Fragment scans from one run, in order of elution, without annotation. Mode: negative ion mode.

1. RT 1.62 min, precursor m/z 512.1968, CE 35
(112.985) 1000
(199.941) 107
(334.072) 210
(337.990) 123
(391.140) 111
(466.170) 173
(466.241) 550
(512.196) 190

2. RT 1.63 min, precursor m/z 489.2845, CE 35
(68.995) 283
(72.073) 25
(86.970) 25
(92.938) 24
(112.985) 1000
(148.104) 30
(208.154) 24
(366.136) 27
(372.153) 26
(409.184) 35
(453.208) 78
(453.245) 87
(460.820) 29

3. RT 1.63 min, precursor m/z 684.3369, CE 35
(92.102) 126
(112.985) 1000
(133.920) 126
(178.816) 136
(198.088) 159
(234.057) 129
(305.712) 127
(335.128) 130
(638.318) 261

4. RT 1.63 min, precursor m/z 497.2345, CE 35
(105.052) 110
(106.065) 112
(112.985) 844
(127.050) 171
(153.066) 135
(201.837) 102
(229.129) 338
(255.082) 111
(279.202) 117
(313.707) 119
(407.771) 125
(451.230) 1000
(453.207) 141
(467.038) 192
(471.110) 123
(497.234) 184

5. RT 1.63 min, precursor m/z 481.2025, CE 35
(68.995) 282
(72.888) 233
(112.985) 1000
(125.053) 266
(128.959) 229
(130.021) 246
(170.092) 283
(241.129) 304
(407.848) 252
(435.197) 263

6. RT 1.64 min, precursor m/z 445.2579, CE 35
(68.995) 342
(112.985) 1000
(118.992) 17
(380.975) 94
(399.199) 19

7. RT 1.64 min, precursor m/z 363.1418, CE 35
(118.992) 333
(168.989) 914
(297.155) 61
(318.978) 1000
(327.166) 55

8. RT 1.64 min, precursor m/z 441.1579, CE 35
(68.995) 306
(76.899) 26
(112.985) 1000
(153.066) 51
(163.102) 26
(230.975) 27
(243.232) 27
(313.934) 36
(316.981) 41
(395.203) 192
(405.437) 32

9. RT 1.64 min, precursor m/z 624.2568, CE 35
(78.923) 151
(112.985) 1000
(141.074) 141
(191.928) 177
(205.097) 150
(221.081) 186
(251.110) 163
(293.174) 323
(339.667) 168
(354.212) 187
(358.066) 148
(438.996) 173
(473.199) 153
(535.265) 210
(562.251) 176
(579.286) 812
(579.328) 480

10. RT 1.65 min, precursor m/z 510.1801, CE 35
(102.908) 78
(112.985) 1000
(125.101) 79
(153.066) 90
(178.913) 64
(200.915) 70
(209.766) 75
(223.071) 141
(368.195) 78
(464.228) 232

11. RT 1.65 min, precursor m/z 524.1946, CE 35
(74.930) 101
(112.985) 1000
(132.081) 97
(144.952) 104
(153.066) 140
(217.041) 96
(223.106) 105
(282.224) 111
(318.227) 98
(335.017) 106
(478.239) 285

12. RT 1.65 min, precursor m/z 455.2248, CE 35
(68.034) 90
(68.995) 369
(94.999) 91
(102.880) 111
(112.985) 986
(125.036) 105
(153.066) 132
(224.103) 102
(256.129) 126
(346.807) 95
(368.193) 146
(378.177) 229
(392.232) 141
(394.682) 96
(410.202) 1000
(410.239) 363

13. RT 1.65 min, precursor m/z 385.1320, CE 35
(68.995) 334
(99.019) 103
(100.040) 269
(112.985) 1000
(148.826) 90
(160.060) 111
(198.124) 86
(202.071) 93
(219.967) 82
(236.939) 75
(242.110) 83
(272.979) 97
(297.156) 93
(309.156) 74
(311.171) 99
(338.199) 84
(339.165) 767
(370.966) 85

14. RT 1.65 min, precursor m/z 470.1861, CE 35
(68.995) 202
(104.935) 103
(112.985) 970
(153.066) 221
(164.948) 106
(170.093) 103
(186.124) 192
(226.155) 161
(336.651) 125
(380.194) 199
(406.208) 127
(424.183) 265
(424.218) 1000

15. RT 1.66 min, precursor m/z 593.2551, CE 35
(74.992) 110
(110.024) 155
(112.985) 147
(113.071) 119
(127.051) 132
(153.066) 132
(160.898) 114
(198.123) 141
(277.328) 118
(293.174) 159
(295.176) 179
(298.159) 141
(318.978) 181
(424.797) 128
(498.987) 131
(504.253) 208
(518.243) 1000
(548.252) 982
(548.290) 263
(548.323) 196

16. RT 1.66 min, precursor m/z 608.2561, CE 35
(76.097) 234
(94.966) 246
(112.985) 557
(125.035) 216
(172.969) 216
(201.856) 233
(282.739) 242
(338.184) 254
(441.206) 236
(482.555) 285
(533.243) 378
(563.252) 792
(563.293) 1000

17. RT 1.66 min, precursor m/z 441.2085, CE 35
(68.069) 47
(68.995) 375
(91.024) 44
(112.985) 1000
(153.005) 43
(153.066) 63
(172.109) 44
(187.132) 57
(362.927) 46
(395.203) 304
(399.196) 53
(404.873) 52
(441.213) 75

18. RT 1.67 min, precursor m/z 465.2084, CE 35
(210.181) 367
(219.078) 398
(269.161) 1000
(340.829) 386
(364.730) 354
(409.964) 382
(419.203) 790
(427.230) 637
(437.213) 718
(465.208) 924

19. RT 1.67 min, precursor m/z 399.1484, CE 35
(68.995) 340
(91.993) 114
(112.985) 1000
(127.051) 145
(139.050) 152
(155.082) 116
(237.111) 135
(297.155) 168
(335.392) 110
(353.145) 198
(353.181) 507
(353.202) 168
(371.212) 145

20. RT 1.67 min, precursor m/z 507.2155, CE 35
(118.992) 214
(158.975) 169
(168.989) 452
(175.097) 184
(185.935) 174
(253.130) 196
(286.694) 206
(295.140) 209
(297.155) 253
(318.978) 1000
(337.234) 177
(461.214) 281
(469.275) 317
(471.232) 325
(479.261) 518

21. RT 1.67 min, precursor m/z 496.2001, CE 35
(85.973) 213
(98.025) 225
(112.985) 1000
(164.071) 229
(172.108) 226
(252.257) 272
(265.873) 213
(287.836) 219
(293.173) 292
(311.221) 419
(353.778) 229
(396.352) 233
(419.353) 245
(428.048) 241
(463.545) 222

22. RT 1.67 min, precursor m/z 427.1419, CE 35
(68.948) 122
(68.995) 267
(100.908) 130
(110.024) 139
(112.985) 1000
(153.066) 192
(198.124) 173
(208.265) 145
(240.135) 187
(342.979) 146
(347.731) 134
(349.151) 206
(381.189) 199
(381.213) 312
(383.168) 150
(383.200) 151

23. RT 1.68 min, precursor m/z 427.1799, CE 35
(68.995) 320
(112.985) 1000
(130.966) 123
(140.020) 148
(153.066) 165
(202.794) 178
(259.108) 138
(325.149) 162
(342.979) 152
(381.213) 762

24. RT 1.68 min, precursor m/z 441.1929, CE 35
(68.995) 180
(112.985) 1000
(153.066) 209
(154.097) 89
(172.108) 138
(240.134) 120
(335.321) 92
(356.994) 110
(377.195) 105
(377.837) 92
(395.203) 416
(399.197) 93

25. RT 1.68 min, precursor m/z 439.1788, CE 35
(68.995) 477
(92.085) 297
(112.985) 1000
(113.071) 344
(153.021) 324
(153.066) 376
(224.935) 336
(262.037) 286
(393.182) 653
(411.196) 373

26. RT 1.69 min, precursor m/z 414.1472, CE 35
(68.995) 54
(112.985) 155
(118.992) 60
(127.051) 65
(168.988) 371
(169.992) 255
(184.108) 80
(198.124) 73
(212.103) 47
(212.139) 73
(214.119) 83
(218.985) 76
(219.988) 71
(338.182) 62
(340.198) 76
(342.176) 50
(350.181) 70
(368.154) 59
(368.165) 68
(368.192) 1000
(368.228) 423
(369.978) 453

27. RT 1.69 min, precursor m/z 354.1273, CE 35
(68.995) 422
(112.985) 1000
(115.927) 78
(126.046) 104
(132.175) 82
(153.066) 95
(208.990) 88
(251.998) 133
(303.204) 92

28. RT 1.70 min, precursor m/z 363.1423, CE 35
(61.988) 195
(73.040) 20
(118.992) 329
(151.087) 24
(157.952) 21
(168.989) 882
(194.975) 21
(197.034) 26
(297.155) 111
(297.955) 23
(299.171) 63
(318.957) 53
(318.978) 1000
(327.165) 174
(327.203) 31
(363.139) 23

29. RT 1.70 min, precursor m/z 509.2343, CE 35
(112.010) 97
(126.988) 106
(168.988) 359
(170.093) 133
(172.805) 103
(218.984) 120
(265.166) 117
(297.157) 136
(299.985) 97
(368.975) 633
(404.976) 114
(418.972) 246
(433.225) 136
(463.229) 720
(463.266) 1000
(465.282) 106
(509.233) 202

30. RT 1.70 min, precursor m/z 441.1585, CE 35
(68.995) 497
(75.982) 215
(78.108) 194
(92.931) 206
(112.985) 1000
(153.066) 332
(176.981) 224
(189.227) 237
(395.207) 764

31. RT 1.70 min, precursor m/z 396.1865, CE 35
(112.985) 78
(119.042) 64
(127.051) 145
(153.066) 116
(169.098) 129
(182.093) 122
(186.124) 87
(198.123) 114
(200.103) 180
(200.139) 130
(215.786) 72
(295.176) 233
(352.160) 189
(352.198) 1000
(354.216) 66
(370.208) 402
(380.155) 72

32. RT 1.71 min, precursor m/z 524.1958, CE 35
(112.985) 513
(155.082) 209
(195.184) 226
(283.109) 508
(393.978) 1000

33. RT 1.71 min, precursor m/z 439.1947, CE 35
(97.980) 481
(98.115) 470
(101.087) 464
(112.985) 642
(354.921) 452
(382.005) 508
(393.180) 1000
(393.212) 448

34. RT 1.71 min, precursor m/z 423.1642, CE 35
(111.028) 324
(130.166) 331
(189.201) 333
(218.995) 365
(268.293) 318
(268.773) 330
(333.155) 1000
(344.941) 399
(357.317) 320

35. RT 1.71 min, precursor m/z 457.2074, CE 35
(97.001) 85
(97.108) 88
(100.933) 160
(112.985) 141
(117.911) 79
(141.066) 84
(157.097) 98
(158.974) 93
(169.061) 90
(283.175) 124
(315.680) 82
(322.283) 85
(354.681) 80
(392.975) 1000
(393.178) 121
(411.201) 148
(411.237) 816

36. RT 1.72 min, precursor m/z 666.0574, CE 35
(184.039) 21
(221.059) 9
(249.054) 8
(358.999) 20
(515.043) 10
(543.038) 7
(608.063) 5
(620.065) 42
(636.059) 17
(652.054) 11
(666.057) 1000

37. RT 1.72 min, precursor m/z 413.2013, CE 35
(112.985) 35
(118.992) 118
(131.162) 15
(141.030) 16
(152.091) 13
(168.989) 1000
(196.983) 20
(218.985) 270
(367.159) 25
(367.197) 81
(368.975) 775

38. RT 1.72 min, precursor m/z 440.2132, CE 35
(83.896) 135
(112.985) 143
(134.986) 138
(139.051) 208
(167.213) 137
(169.097) 169
(195.799) 142
(240.170) 168
(259.287) 151
(294.814) 157
(368.195) 155
(391.957) 139
(394.208) 1000
(394.244) 716
(440.216) 228

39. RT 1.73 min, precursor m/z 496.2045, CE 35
(99.899) 357
(108.972) 336
(112.985) 427
(184.108) 370
(203.149) 304
(210.789) 321
(242.152) 319
(259.249) 351
(450.236) 1000
(450.273) 552

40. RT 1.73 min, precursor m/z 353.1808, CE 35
(61.988) 717
(88.959) 340
(109.926) 293
(127.051) 448
(149.929) 449
(153.066) 1000
(184.108) 489
(187.142) 321
(306.942) 692
(307.140) 433
(353.180) 601

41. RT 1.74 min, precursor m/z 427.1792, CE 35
(68.995) 285
(71.076) 170
(112.985) 352
(139.051) 281
(140.029) 174
(184.927) 202
(186.124) 180
(196.878) 177
(321.156) 219
(353.219) 514
(381.213) 1000
(399.241) 342

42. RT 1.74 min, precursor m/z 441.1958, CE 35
(68.995) 313
(112.985) 1000
(125.020) 320
(125.025) 307
(297.153) 672
(321.795) 349
(368.046) 370
(386.404) 351
(388.307) 303
(395.203) 868
(395.228) 562
(395.251) 381
(433.225) 310

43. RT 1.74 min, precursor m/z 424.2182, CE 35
(153.066) 413
(200.025) 292
(212.140) 434
(320.709) 287
(370.225) 272
(378.214) 945
(396.224) 602
(424.219) 1000

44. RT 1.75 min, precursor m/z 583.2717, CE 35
(96.933) 235
(112.985) 409
(141.035) 216
(154.056) 221
(174.955) 471
(211.936) 263
(297.151) 1000
(310.929) 255
(311.167) 968
(330.942) 239
(392.975) 233
(398.807) 217
(428.715) 222
(478.066) 228
(521.257) 261
(537.301) 734
(537.343) 480

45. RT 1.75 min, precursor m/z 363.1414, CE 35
(61.988) 406
(97.877) 86
(104.129) 106
(111.999) 95
(118.992) 128
(155.854) 103
(158.978) 97
(168.988) 495
(225.007) 622
(235.103) 100
(275.107) 98
(282.995) 232
(297.155) 122
(299.025) 1000
(307.008) 123
(309.156) 94
(317.160) 122
(318.978) 466
(327.166) 203
(327.203) 223
(345.241) 231

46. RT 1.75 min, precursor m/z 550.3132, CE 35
(72.940) 265
(256.130) 406
(260.985) 346
(265.147) 1000
(267.864) 291
(293.176) 370
(393.337) 357
(415.781) 324
(424.489) 289
(443.679) 296
(472.218) 485
(474.234) 731
(504.244) 718
(505.061) 375
(534.945) 347

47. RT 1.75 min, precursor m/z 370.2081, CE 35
(68.995) 369
(88.023) 346
(91.966) 357
(112.985) 1000
(127.907) 312
(149.007) 306
(152.981) 315
(159.083) 364
(168.113) 377
(171.995) 329
(200.103) 473
(242.788) 311
(279.310) 316
(324.168) 540
(324.201) 423
(340.705) 358
(342.177) 825
(342.214) 504
(370.208) 963

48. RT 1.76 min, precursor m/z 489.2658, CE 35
(112.985) 775
(163.969) 330
(181.807) 313
(218.251) 312
(264.106) 330
(267.140) 343
(339.240) 500
(353.179) 345
(383.192) 608
(383.228) 1000
(443.226) 491
(453.248) 388
(472.685) 352

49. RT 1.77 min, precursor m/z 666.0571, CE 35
(184.039) 21
(221.059) 10
(249.054) 10
(297.151) 7
(311.166) 8
(358.999) 19
(486.031) 5
(515.044) 16
(543.038) 11
(620.064) 37
(636.060) 17
(652.051) 10
(666.057) 1000

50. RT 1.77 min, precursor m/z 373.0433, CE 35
(73.040) 47
(112.985) 46
(127.050) 96
(129.102) 65
(151.086) 90
(157.097) 50
(186.123) 64
(196.108) 43
(223.108) 45
(225.006) 58
(279.147) 67
(295.139) 88
(297.155) 448
(297.191) 104
(299.171) 70
(299.207) 109
(309.155) 92
(309.191) 98
(327.165) 432
(327.202) 1000
(327.238) 151
(357.011) 110

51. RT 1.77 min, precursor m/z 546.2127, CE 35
(100.040) 916
(101.933) 369
(126.009) 416
(158.975) 367
(160.061) 537
(162.986) 343
(220.082) 782
(262.092) 486
(277.183) 1000
(321.128) 475
(345.202) 366
(440.250) 684
(482.258) 440

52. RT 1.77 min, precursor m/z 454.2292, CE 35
(84.874) 155
(112.985) 270
(172.107) 198
(186.123) 187
(238.118) 165
(408.225) 619
(408.260) 1000
(436.729) 179

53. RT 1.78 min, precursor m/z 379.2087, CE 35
(107.980) 14
(146.960) 56
(174.955) 154
(183.011) 79
(184.019) 13
(185.918) 15
(242.942) 24
(256.031) 15
(278.071) 15
(311.167) 1000
(311.221) 39
(333.154) 26
(333.204) 13
(360.990) 15

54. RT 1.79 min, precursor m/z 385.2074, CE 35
(100.040) 70
(112.985) 1000
(113.072) 19
(119.034) 23
(129.102) 15
(141.103) 33
(142.050) 19
(157.097) 19
(160.061) 25
(171.078) 14
(180.972) 84
(220.081) 26
(242.187) 20
(248.959) 106
(270.182) 16
(295.176) 42
(311.207) 29
(324.185) 18
(327.173) 15
(339.166) 19
(339.202) 128
(339.238) 135

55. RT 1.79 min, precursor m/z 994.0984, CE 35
(107.965) 8
(113.983) 10
(123.020) 8
(124.075) 9
(125.008) 10
(177.042) 11
(187.008) 14
(212.796) 12
(494.574) 17
(536.010) 14
(798.099) 24
(872.103) 16
(947.098) 31
(994.099) 1000

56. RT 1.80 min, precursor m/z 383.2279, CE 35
(128.006) 340
(214.155) 424
(336.102) 342
(337.186) 823
(337.222) 1000
(356.392) 380
(383.227) 814

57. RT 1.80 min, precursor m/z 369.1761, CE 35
(92.991) 405
(127.051) 473
(129.102) 533
(143.118) 887
(147.999) 414
(152.998) 404
(155.082) 667
(157.097) 490
(169.098) 399
(191.778) 397
(242.186) 534
(244.774) 425
(246.756) 422
(311.168) 886
(323.170) 1000
(323.206) 884
(325.189) 478
(341.253) 645

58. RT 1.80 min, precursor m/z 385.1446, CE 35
(96.871) 12
(98.024) 19
(99.932) 15
(100.040) 39
(112.040) 19
(112.985) 1000
(141.103) 43
(160.060) 19
(180.972) 158
(202.071) 21
(220.081) 29
(248.959) 90
(261.167) 13
(295.176) 58
(309.829) 18
(311.208) 20
(339.165) 26
(339.203) 112
(339.238) 136
(347.768) 14

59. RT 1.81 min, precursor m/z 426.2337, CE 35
(102.931) 310
(112.985) 343
(127.051) 270
(155.081) 297
(200.139) 268
(214.118) 501
(264.239) 252
(331.180) 298
(368.026) 269
(380.193) 560
(380.228) 530
(398.239) 1000

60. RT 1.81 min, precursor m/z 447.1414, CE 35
(75.908) 11
(112.985) 21
(115.858) 12
(125.038) 11
(146.960) 32
(174.955) 149
(214.155) 39
(223.027) 21
(225.006) 119
(242.942) 51
(311.145) 16
(311.167) 1000
(311.222) 15
(341.181) 77
(379.154) 128
(379.208) 14
(401.217) 26

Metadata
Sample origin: Homo sapiens
Mass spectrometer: Obitrap ID-X Tribrid
Run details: method: HILIC, negative ESI, metabolomics; time: 790 days post-mortem; material: tibial bone; decomposition stage: Skeletonised; clinical group: deceased body donor
Title: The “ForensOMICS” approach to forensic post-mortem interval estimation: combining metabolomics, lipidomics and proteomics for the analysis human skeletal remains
